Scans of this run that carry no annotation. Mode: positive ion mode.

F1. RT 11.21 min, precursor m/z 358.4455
"Peak m/z","norm. int. (%)"
"349.7813","39"
"348.8888","10"
"341.1660","45"
"340.2439","100"
"326.1565","5"
"323.2823","12"
"312.2562","14"
"300.8625","18"
"300.2598","25"
"298.7050","9"
"297.2764","18"
"296.3670","23"
"284.2378","37"
"283.3403","19"
"280.2314","11"
"272.2675","18"
"270.3161","20"
"268.2648","28"
"246.1851","8"
"226.2185","18"
"207.1998","10"
"195.1722","5"
"181.1440","10"
"175.0141","16"
"160.0864","5"
"151.0587","17"
"139.0963","11"
"126.0244","25"

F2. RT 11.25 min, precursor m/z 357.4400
"Peak m/z","norm. int. (%)"
"357.4393","100"
"209.0788","1"

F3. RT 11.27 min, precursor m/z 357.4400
"Peak m/z","norm. int. (%)"
"342.3976","10"
"340.2510","15"
"339.2715","100"
"327.3423","16"
"323.2712","11"
"308.2959","10"
"299.3515","24"
"298.2556","15"
"296.3560","36"
"293.0873","12"
"284.1649","16"
"283.1442","52"
"265.2633","40"
"261.2009","8"
"245.0917","10"
"243.0443","9"
"228.1823","9"
"225.1451","20"
"223.2236","10"
"211.1411","23"
"209.0080","41"
"193.1290","9"
"189.0352","12"
"138.9541","14"
"137.0625","40"
"127.1351","9"
"115.0274","12"
"113.0713","14"

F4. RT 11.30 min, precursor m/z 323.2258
"Peak m/z","norm. int. (%)"
"305.9843","11"
"305.1031","100"
"291.0738","8"
"287.1755","9"
"280.1358","5"
"279.1265","8"
"277.2434","11"
"266.1329","8"
"265.0802","20"
"263.1374","28"
"262.2186","8"
"249.0018","8"
"245.0819","6"
"238.1324","8"
"235.0284","9"
"223.0769","7"
"209.1301","18"
"208.2077","7"
"195.0340","5"
"193.1273","22"
"190.8788","7"
"183.1374","6"
"168.1424","6"
"163.0606","11"
"155.0717","9"
"151.1812","6"
"138.9878","9"
"123.0027","6"

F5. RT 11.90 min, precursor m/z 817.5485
"Peak m/z","norm. int. (%)"
"800.6428","7"
"800.0244","4"
"688.2405","16"
"632.2244","87"
"631.5097","19"
"576.1296","100"
"575.0251","5"
"219.0609","11"

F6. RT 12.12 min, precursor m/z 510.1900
"Peak m/z","norm. int. (%)"
"493.3747","6"
"492.4188","12"
"491.4703","3"
"461.1078","100"
"460.3587","8"
"450.1815","4"
"239.1026","18"
"238.0753","6"
"237.0657","16"

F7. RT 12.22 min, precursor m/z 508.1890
"Peak m/z","norm. int. (%)"
"237.0795","100"

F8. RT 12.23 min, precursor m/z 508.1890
"Peak m/z","norm. int. (%)"
"499.1974","6"
"491.3033","15"
"490.3750","23"
"489.2869","15"
"476.3239","4"
"459.0483","100"
"458.2519","10"
"450.3231","5"
"449.2623","4"
"448.1086","5"
"447.3545","4"
"422.7747","4"
"421.2954","5"
"420.3343","3"
"371.1232","4"
"237.0172","39"

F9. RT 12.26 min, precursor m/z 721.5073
"Peak m/z","norm. int. (%)"
"705.4644","75"
"704.4630","35"
"703.6735","69"
"702.9953","55"
"692.1197","15"
"686.5094","20"
"678.0931","32"
"677.1856","22"
"663.4803","100"
"661.7216","63"
"660.8307","26"
"658.0967","25"
"647.4547","15"
"646.6566","21"
"645.5079","18"
"644.7047","22"
"639.1207","33"
"637.2861","30"
"636.3725","32"
"635.0035","19"
"633.5983","16"
"593.3508","15"
"563.3641","30"
"556.8531","16"
"478.4206","17"
"335.2395","18"
"301.2455","20"
"184.1873","26"

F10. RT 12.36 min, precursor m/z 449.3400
"Peak m/z","norm. int. (%)"
"440.4832","10"
"432.1724","17"
"431.3468","100"
"427.4641","11"
"426.1716","5"
"419.7880","6"
"418.7997","6"
"417.3486","13"
"413.3391","14"
"407.1804","5"
"405.8601","8"
"391.1166","10"
"390.0811","10"
"389.3487","33"
"375.2711","13"
"373.7998","7"
"364.2095","13"
"362.2527","5"
"349.2796","6"
"319.2295","9"
"249.1511","6"
"219.1678","6"
"213.1038","5"
"211.1656","7"
"203.7713","7"
"141.1152","7"
"123.0978","7"
"121.0039","6"

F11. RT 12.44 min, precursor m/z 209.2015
"Peak m/z","norm. int. (%)"
"190.9939","100"
"182.2231","17"
"173.2179","7"
"167.0220","38"
"153.1225","8"
"149.0494","77"
"139.0811","16"
"138.1127","4"
"135.1668","5"
"121.0172","4"
"113.0535","8"
"109.1411","3"
"100.1140","11"
"95.0961","4"
"69.0998","4"

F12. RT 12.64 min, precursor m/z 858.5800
"Peak m/z","norm. int. (%)"
"841.4668","37"
"840.5147","70"
"832.4510","19"
"828.8665","11"
"823.2759","12"
"822.4700","13"
"817.3813","12"
"815.7915","33"
"800.4253","41"
"798.7041","20"
"796.3537","12"
"795.3085","28"
"777.5421","35"
"773.9366","64"
"773.2175","100"
"770.4108","17"
"761.2465","34"
"758.5518","19"
"754.8256","24"
"738.5883","11"
"736.2573","12"
"656.3348","10"
"626.5063","11"
"550.3790","11"
"546.2101","17"
"369.0162","13"
"368.1296","15"
"341.1328","11"

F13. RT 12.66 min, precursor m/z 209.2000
"Peak m/z","norm. int. (%)"
"191.1246","100"
"182.1778","61"
"177.1331","14"
"172.8670","15"
"167.0477","48"
"166.1889","9"
"153.1809","4"
"151.1779","13"
"150.0801","3"
"149.0179","65"
"146.9573","10"
"138.8167","18"
"135.0281","14"
"131.0917","4"
"126.1356","3"
"100.1122","15"

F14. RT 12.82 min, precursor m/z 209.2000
"Peak m/z","norm. int. (%)"
"192.0919","12"
"191.0583","100"
"168.1333","5"
"167.0666","37"
"149.0049","59"
"139.0897","24"
"135.1700","7"
"121.1368","4"
"99.0769","11"
"83.0991","3"

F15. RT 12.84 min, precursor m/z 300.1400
"Peak m/z","norm. int. (%)"
"291.1490","7"
"283.1978","100"
"282.1427","97"
"272.3128","3"
"268.1615","17"
"264.2919","10"
"257.9240","9"
"257.2255","7"
"256.2731","8"
"253.8658","5"
"245.1229","10"
"241.9661","12"
"241.0037","22"
"240.0698","14"
"214.9988","4"
"212.9939","7"
"210.1398","5"
"208.0959","4"
"202.1024","4"
"197.9482","4"
"179.1135","11"
"174.0764","3"
"158.9194","7"
"126.9967","4"
"122.9938","7"
"100.1003","4"

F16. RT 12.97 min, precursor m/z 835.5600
"Peak m/z","norm. int. (%)"
"818.5134","10"
"817.5303","6"
"803.3997","4"
"792.2975","5"
"777.3801","11"
"776.4075","11"
"775.1103","5"
"761.5508","6"
"753.3308","5"
"751.1513","5"
"750.0992","9"
"744.0524","14"
"742.5771","5"
"705.5356","5"
"688.1528","72"
"687.0258","12"
"685.9647","5"
"685.0744","5"
"582.3812","41"
"581.6830","35"
"526.2020","100"
"524.8369","9"
"470.2557","5"
"397.1981","5"
"364.0559","88"
"336.2491","8"
"308.0793","16"
"219.1387","42"

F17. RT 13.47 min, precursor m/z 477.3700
"Peak m/z","norm. int. (%)"
"468.8528","21"
"460.3037","69"
"459.3179","100"
"447.3905","9"
"445.2712","8"
"441.3102","17"
"440.3226","7"
"435.2907","12"
"433.2325","9"
"421.2051","8"
"419.1483","17"
"418.0487","13"
"417.2369","39"
"416.3583","9"
"403.1718","25"
"391.9316","12"
"373.3402","7"
"357.1023","15"
"349.3377","7"
"345.0694","6"
"343.1739","19"
"329.2064","11"
"309.1754","6"
"285.1151","11"
"254.9914","15"
"151.0708","6"
"137.0421","7"
"123.0268","6"

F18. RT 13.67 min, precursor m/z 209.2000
"Peak m/z","norm. int. (%)"
"192.1878","5"
"191.0525","100"
"182.1893","7"
"181.1234","9"
"167.1010","45"
"166.1241","5"
"163.1909","11"
"153.1707","8"
"150.8739","14"
"149.0506","69"
"138.9718","19"
"135.0810","5"
"123.1129","3"
"100.1346","12"
"83.0122","3"

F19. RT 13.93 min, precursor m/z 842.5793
"Peak m/z","norm. int. (%)"
"825.4672","22"
"824.6580","100"
"823.6918","33"
"810.3893","15"
"807.5963","30"
"803.3388","18"
"799.1962","22"
"797.7859","60"
"785.9439","20"
"784.5665","16"
"783.5197","32"
"782.6751","33"
"779.3329","23"
"757.8786","16"
"757.1827","34"
"748.4848","21"
"721.6089","13"
"709.6837","31"
"696.9061","23"
"673.5368","14"
"658.5964","15"
"627.2768","14"
"623.9568","23"
"600.2950","17"
"545.5498","19"
"520.4582","28"
"439.3351","15"
"227.1373","13"

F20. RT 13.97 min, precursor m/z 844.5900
"Peak m/z","norm. int. (%)"
"827.4697","100"
"826.6820","44"
"825.9608","46"
"824.4915","49"
"809.4750","24"
"803.5800","36"
"800.1761","37"
"788.4608","75"
"786.3536","59"
"785.5532","50"
"784.5516","89"
"783.8354","32"
"762.9083","33"
"760.2325","54"
"759.1393","60"
"731.1064","29"
"717.3661","28"
"683.3616","23"
"682.4326","27"
"644.2491","31"
"626.3689","36"
"623.5767","20"
"584.6041","23"
"555.2321","66"
"520.5751","76"
"502.4592","68"
"341.1151","33"
"264.3170","39"

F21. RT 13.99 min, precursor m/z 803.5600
"Peak m/z","norm. int. (%)"
"221.1813","19"
"220.1782","74"
"219.1748","100"
"184.0738","19"

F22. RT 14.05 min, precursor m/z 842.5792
"Peak m/z","norm. int. (%)"
"824.4977","93"
"807.7775","37"
"806.4700","10"
"783.4480","52"
"757.2391","100"
"739.3737","20"
"712.4440","77"
"581.4394","18"
"524.4601","7"
"522.2230","30"
"515.4376","78"
"501.4637","18"
"491.9899","57"
"481.8584","8"
"445.2621","17"
"439.2577","14"
"415.1874","13"
"370.8543","31"
"313.7075","17"
"227.2290","7"

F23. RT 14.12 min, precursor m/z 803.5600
"Peak m/z","norm. int. (%)"
"761.8361","3"
"684.7619","3"
"478.9891","3"
"221.1814","18"
"220.1782","80"
"219.1748","100"
"184.0736","16"
"138.1547","3"

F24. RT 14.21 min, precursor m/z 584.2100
"Peak m/z","norm. int. (%)"
"313.0959","6"
"311.0985","5"
"239.0766","56"
"238.0804","32"
"237.0797","100"

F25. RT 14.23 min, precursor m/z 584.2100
"Peak m/z","norm. int. (%)"
"535.0468","100"
"373.0838","5"
"371.1811","3"
"239.0605","14"
"238.0908","9"
"237.0757","20"

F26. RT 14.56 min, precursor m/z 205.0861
"Peak m/z","norm. int. (%)"
"205.0878","100"
"187.1110","10"
"163.1119","17"
"149.1317","12"

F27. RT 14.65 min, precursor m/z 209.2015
"Peak m/z","norm. int. (%)"
"191.9296","4"
"190.9939","100"
"182.1685","28"
"181.2045","6"
"177.1173","8"
"173.1639","3"
"168.0371","5"
"166.9880","21"
"166.0467","7"
"165.0385","4"
"163.1266","13"
"153.0430","10"
"150.9877","9"
"149.0127","58"
"139.1438","21"
"123.0696","4"
"100.1301","3"

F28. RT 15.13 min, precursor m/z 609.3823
"Peak m/z","norm. int. (%)"
"592.3507","88"
"591.4388","100"
"590.6934","12"
"578.5178","10"
"574.4969","10"
"573.3737","14"
"567.4117","28"
"565.4971","20"
"563.5004","34"
"553.3704","49"
"552.4035","17"
"551.4941","62"
"550.2776","32"
"549.2883","75"
"547.0334","11"
"535.3530","31"
"524.2575","16"
"523.3605","21"
"518.1588","11"
"515.2245","11"
"511.2238","14"
"505.6821","10"
"478.2970","10"
"439.1878","17"
"409.1813","15"
"355.1588","26"
"310.3484","10"
"283.0920","34"

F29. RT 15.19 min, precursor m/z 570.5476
"Peak m/z","norm. int. (%)"
"561.7651","6"
"553.3785","43"
"552.4619","17"
"527.0735","3"
"512.4270","5"
"511.3069","4"
"510.1619","7"
"484.9865","7"
"371.2178","41"
"327.2625","4"
"283.2484","3"
"272.2928","100"
"226.2312","4"
"225.1171","43"
"177.1642","4"
"153.1214","4"
"149.0486","7"
"135.1637","14"
"123.0895","4"

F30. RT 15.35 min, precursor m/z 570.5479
"Peak m/z","norm. int. (%)"
"553.4221","8"
"552.4663","5"
"514.4393","3"
"496.3909","16"
"371.2907","10"
"328.3186","17"
"272.2573","100"
"271.2924","8"
"254.2083","23"
"225.1175","47"
"207.0871","5"
"163.0677","4"
"153.0958","3"
"149.0482","7"
"136.9909","4"
"135.0808","10"
"122.9203","6"
"120.9704","6"

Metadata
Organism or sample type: Homo sapiens
Mass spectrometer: LTQ Velos ETD
Study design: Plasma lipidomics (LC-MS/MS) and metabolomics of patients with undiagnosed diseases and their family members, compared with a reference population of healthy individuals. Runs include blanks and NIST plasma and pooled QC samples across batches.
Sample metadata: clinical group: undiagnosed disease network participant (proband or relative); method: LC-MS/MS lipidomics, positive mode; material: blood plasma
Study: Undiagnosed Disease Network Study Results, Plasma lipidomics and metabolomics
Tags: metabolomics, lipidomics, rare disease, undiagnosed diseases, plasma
